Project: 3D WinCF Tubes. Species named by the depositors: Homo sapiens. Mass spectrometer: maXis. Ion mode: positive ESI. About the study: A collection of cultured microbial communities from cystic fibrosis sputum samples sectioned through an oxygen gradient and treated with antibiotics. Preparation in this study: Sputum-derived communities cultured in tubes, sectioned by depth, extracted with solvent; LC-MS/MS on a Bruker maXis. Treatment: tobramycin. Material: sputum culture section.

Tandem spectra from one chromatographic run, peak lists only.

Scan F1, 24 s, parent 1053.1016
mz,intensity
121.0663,5
129.0540,5
132.1027,5
138.0932,6
174.9984,11
190.0139,4
194.0434,5
195.9718,6
700.6417,5
714.3784,5
868.3450,5
922.0116,100
922.2025,3
922.5923,3
923.0104,29
923.1203,6
923.1988,6
923.9947,6

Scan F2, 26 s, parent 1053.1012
mz,intensity
132.1019,3
138.0909,4
147.1151,4
174.9997,3
190.0117,10
214.0628,3
257.9869,3
520.3288,4
737.8604,4
922.0102,100
923.0109,24
923.1224,3
923.2245,3
923.6243,3
924.0229,5

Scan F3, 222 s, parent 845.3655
mz,intensity
167.0903,18
178.0197,13
183.9079,16
213.0873,35
230.1126,24
310.1341,14
340.0685,14
341.1431,57
423.1823,26
441.2169,14
442.1900,13
452.1837,13
470.1858,71
471.2026,33
538.2556,16
618.2708,16
635.2708,100
636.2641,41
637.1658,16
680.2870,29
680.5977,14
681.2924,15

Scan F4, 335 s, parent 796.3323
mz,intensity
121.0629,10
200.8604,10
304.8562,9
315.1810,9
342.2196,11
388.1775,11
393.0097,10
407.1120,11
409.1599,100
410.1672,20
411.1544,11
411.1891,14
425.0617,9
467.8279,9
488.8868,10
495.9578,9
526.8372,9
585.8374,9
601.7006,10
604.5223,11
763.9396,10
792.9560,11

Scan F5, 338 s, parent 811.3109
mz,intensity
168.0345,6
176.8702,8
184.0751,8
245.0625,6
282.1722,8
333.1933,7
372.9115,9
409.1721,8
410.1678,7
425.1367,100
425.2258,6
426.1386,54
427.1403,20
428.1419,6
490.0480,6
500.8307,6
504.0656,6
514.8246,7
544.6010,7
618.3492,6
672.7320,7
741.3682,6

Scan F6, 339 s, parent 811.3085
mz,intensity
213.0356,4
227.0792,6
257.1450,4
277.1162,5
286.8496,5
288.2924,4
298.0366,4
380.1089,5
395.9789,4
409.1537,6
410.1653,10
421.3201,5
425.1368,100
426.1399,29
426.9984,4
427.1389,17
428.1359,14
429.1906,5
516.7885,5
525.1824,4
609.0273,5
756.5789,5

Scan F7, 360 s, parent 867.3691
mz,intensity
119.0851,3
184.0695,4
195.7935,3
238.8199,3
332.7290,3
332.7617,4
391.9623,4
424.1893,3
437.1935,8
438.1982,5
453.1684,100
453.2236,7
453.2742,4
453.9293,3
454.1706,24
455.1736,12
457.1792,3
459.9291,3
590.5333,4
654.9092,4
686.9750,4
804.9974,3

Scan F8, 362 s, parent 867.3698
mz,intensity
437.1931,8
453.1685,100
454.1706,26
455.1704,14
456.7851,2

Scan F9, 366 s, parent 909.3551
mz,intensity
155.0356,4
279.1284,4
283.0109,6
410.1780,4
436.1867,4
437.1928,100
438.1968,30
439.2127,7
440.3691,4
453.0443,4
459.1831,4
471.1636,6
489.1448,8
491.1331,15
492.1470,4
495.1501,21
496.1551,12
497.1511,7
497.3204,4
499.1665,19
500.1737,6
905.3640,5

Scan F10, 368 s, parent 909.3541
mz,intensity
203.0384,3
292.0951,4
365.1063,3
381.6955,3
437.1948,100
438.1989,16
438.2816,3
439.2078,4
472.1806,4
489.1263,4
490.1338,3
491.1305,8
491.3028,4
492.1311,3
495.1530,12
496.1635,7
497.1497,13
499.1624,14
500.1634,3
509.1380,4
769.2341,3
810.6130,3

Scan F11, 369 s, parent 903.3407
mz,intensity
130.0584,14
135.0798,13
277.0697,12
295.0651,12
362.0815,9
375.9848,11
415.2056,11
437.1959,21
438.2816,11
471.1681,19
476.1802,11
489.1329,100
489.1823,12
490.1355,61
491.1369,40
491.2367,14
492.1382,17
500.2701,14
530.1639,10
551.4601,12
627.5492,10
867.3480,12

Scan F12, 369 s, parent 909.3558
mz,intensity
147.8439,7
183.1346,7
184.0738,7
331.8119,8
372.2166,6
395.2075,6
437.1922,100
438.1968,21
439.1952,7
440.1978,8
490.1417,14
491.1334,20
491.2055,6
492.2458,8
494.7762,6
495.1469,15
495.3261,6
497.1465,12
499.1695,10
503.1104,6
601.2711,7
721.6954,7

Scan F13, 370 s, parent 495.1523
mz,intensity
94.9769,10
119.0871,10
127.9900,11
142.9969,9
175.0664,9
184.0766,13
185.0172,9
193.1294,11
203.1079,11
233.0458,9
235.0682,11
269.0841,10
280.9211,9
292.9789,8
307.0186,13
307.2242,7
379.2254,8
418.2975,9
437.1941,100
437.2481,18
438.1975,32
493.1503,8

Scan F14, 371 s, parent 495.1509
mz,intensity
82.0598,9
84.0818,11
139.1063,15
149.0574,9
164.1047,9
184.0704,14
185.0091,9
216.1192,9
243.0996,8
252.0699,9
253.0429,10
325.2151,8
327.2617,11
342.0908,8
375.3952,12
395.0496,10
414.8977,8
421.2627,10
432.2721,10
437.1930,100
438.2005,30
453.1542,11

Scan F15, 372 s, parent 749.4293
mz,intensity
119.0850,9
121.0017,10
135.0798,9
184.0721,9
203.9997,9
238.9487,10
238.9918,10
263.9665,13
265.2502,10
335.2219,12
354.7767,11
380.0505,9
411.7051,11
437.1046,9
437.1920,100
438.2019,30
439.2144,9
599.2356,9
605.5472,18
605.6760,10
606.5551,10
627.0443,12

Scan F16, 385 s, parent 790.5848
mz,intensity
117.0927,32
118.0915,12
175.1356,13
184.0719,100
185.0741,16
234.1793,12
247.2394,10
291.2175,19
341.2165,11
353.2808,11
429.0259,11
475.8811,13
489.2782,11
495.2897,13
605.5483,41
606.5504,23
606.6553,14
607.5633,11
638.4302,12
643.9772,11
662.9612,11
788.6084,23

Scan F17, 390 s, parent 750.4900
mz,intensity
162.0461,14
164.9182,15
184.0525,11
184.0690,15
185.0822,10
198.8876,11
318.9899,11
322.0683,11
334.8536,10
346.1547,11
380.8999,11
407.1402,11
451.2095,100
451.2904,11
452.2148,42
454.9123,11
605.5385,18
607.6741,15
620.2141,11
624.1411,11
657.0322,12
672.9589,11

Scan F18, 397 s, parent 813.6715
mz,intensity
59.0534,9
125.0320,15
135.0013,10
142.1379,10
168.9608,9
184.0721,100
208.0042,10
227.1871,11
254.1193,10
292.7751,9
324.0370,10
379.1600,9
415.1774,10
437.2088,11
443.0179,8
447.9814,9
564.7832,8
592.7913,11
597.0143,9
605.5640,9
628.4543,9
810.5807,9

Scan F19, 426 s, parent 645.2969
mz,intensity
104.0106,12
145.0989,12
184.0721,11
195.0598,11
218.1374,11
279.8860,13
286.9919,58
289.0859,10
292.8871,14
300.9915,12
304.0895,13
340.2806,11
369.1550,10
423.8616,11
456.7752,11
462.2679,10
465.2361,100
466.2317,18
487.3715,11
540.3459,11
542.4319,10
645.2977,18

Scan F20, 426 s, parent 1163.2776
mz,intensity
91.8987,11
96.9203,8
104.1038,9
215.1238,10
242.2832,100
243.2867,9
245.1028,9
306.8272,9
317.2028,8
332.7977,12
393.3052,11
510.3418,10
578.5085,10
623.3224,8
624.3295,8
645.2891,9
725.5405,12
762.1658,8
789.2266,12
922.0005,30
1008.9337,10
1160.0476,8

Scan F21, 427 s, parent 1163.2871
mz,intensity
140.0670,9
168.0679,8
183.1536,13
202.1924,12
242.2835,100
243.2485,8
243.2878,18
341.3083,20
356.8843,8
483.1767,8
512.1669,7
558.3812,8
623.3219,9
642.1121,8
719.2310,9
725.2357,7
780.1949,9
830.1362,7
886.2898,7
922.0032,13
923.0888,7
971.7769,7

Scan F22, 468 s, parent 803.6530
mz,intensity
98.9189,8
104.1039,6
127.0002,6
146.9800,6
155.0084,7
162.1347,7
184.0733,100
185.0011,7
185.0736,10
213.1401,6
361.2689,5
467.2908,6
537.0750,6
570.8652,7
577.5386,7
650.4486,6
659.5875,6
661.6111,12
772.5542,6
785.4731,6
786.5655,6
803.6629,7

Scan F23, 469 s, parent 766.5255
mz,intensity
95.0817,23
97.1024,19
120.0589,22
147.1138,19
149.1352,19
164.0106,22
184.0741,58
341.3089,32
366.8444,19
467.3730,66
468.3908,20
488.1357,22
507.4062,27
508.4122,20
510.3242,22
589.4725,34
590.4751,36
607.4841,24
608.5320,26
625.5164,26
627.5312,100
628.5375,28

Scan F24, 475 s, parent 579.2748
mz,intensity
120.0916,9
129.0673,9
129.1012,10
165.0534,9
165.1071,11
166.1176,12
168.0602,9
193.1930,9
200.9759,12
205.0231,10
246.8888,9
261.1642,10
301.1364,11
370.3323,11
377.3196,12
445.2715,10
481.3779,12
496.3961,12
561.2657,9
575.4097,11
577.4380,11
579.2748,100

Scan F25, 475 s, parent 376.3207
mz,intensity
99.0791,32
124.0868,39
164.9309,26
169.0719,24
181.1842,27
182.0829,100
194.0311,26
195.0931,74
195.1320,18
204.0934,29
209.1079,32
209.1337,17
231.9396,19
258.0542,25
267.7750,26
271.0607,43
279.0984,28
307.2209,27
372.4585,22

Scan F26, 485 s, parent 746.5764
mz,intensity
60.9396,5
87.0978,5
95.0855,7
111.1184,4
121.0988,4
167.1748,5
181.0691,4
184.0720,100
185.0761,8
193.0714,4
265.2516,5
292.0202,4
307.2765,5
340.2805,4
602.5129,6
603.5365,12
604.5331,7
605.5458,31
606.5553,13
607.5508,8
702.3250,4
726.5473,4

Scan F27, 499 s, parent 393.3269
mz,intensity
108.0181,11
120.0785,11
140.0599,18
149.0259,12
165.0611,10
182.0871,9
184.0719,11
195.0931,9
205.1598,5
237.1209,10
247.1455,7
253.0271,10
264.2702,15
265.2729,23
314.1690,6
339.2181,11
356.0698,12
356.9405,6
357.2072,8
393.3261,100

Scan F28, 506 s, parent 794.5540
mz,intensity
121.1068,12
123.8347,11
124.9966,19
146.9841,9
159.1191,10
163.1108,9
184.0732,100
185.0778,19
265.2570,9
266.2584,13
269.1759,10
535.4339,26
536.4309,10
605.5550,21
606.5590,17
615.4908,10
618.5235,10
635.5332,17
651.5276,10
653.5529,13
666.4782,11
725.5474,10

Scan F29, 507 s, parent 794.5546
mz,intensity
85.0984,12
111.1163,12
162.9634,10
184.0727,100
185.0760,25
215.1005,12
238.1798,11
256.1068,12
288.8427,13
341.3121,10
376.2546,10
421.1364,10
535.4369,16
536.4369,14
605.5473,50
606.5465,52
651.5355,11
735.5242,12
738.5507,12
739.4856,12
758.5168,13
790.5564,11

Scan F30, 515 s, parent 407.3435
mz,intensity
80.0589,4
80.9472,4
86.0916,4
123.1132,3
124.9987,6
133.0842,4
141.1679,4
182.0792,4
184.0711,19
184.8822,4
190.1165,4
195.1206,7
207.9168,3
264.2693,14
267.9053,3
302.9123,4
309.1788,4
314.2431,4
369.3921,3
378.8002,4
387.3947,3
407.3427,100
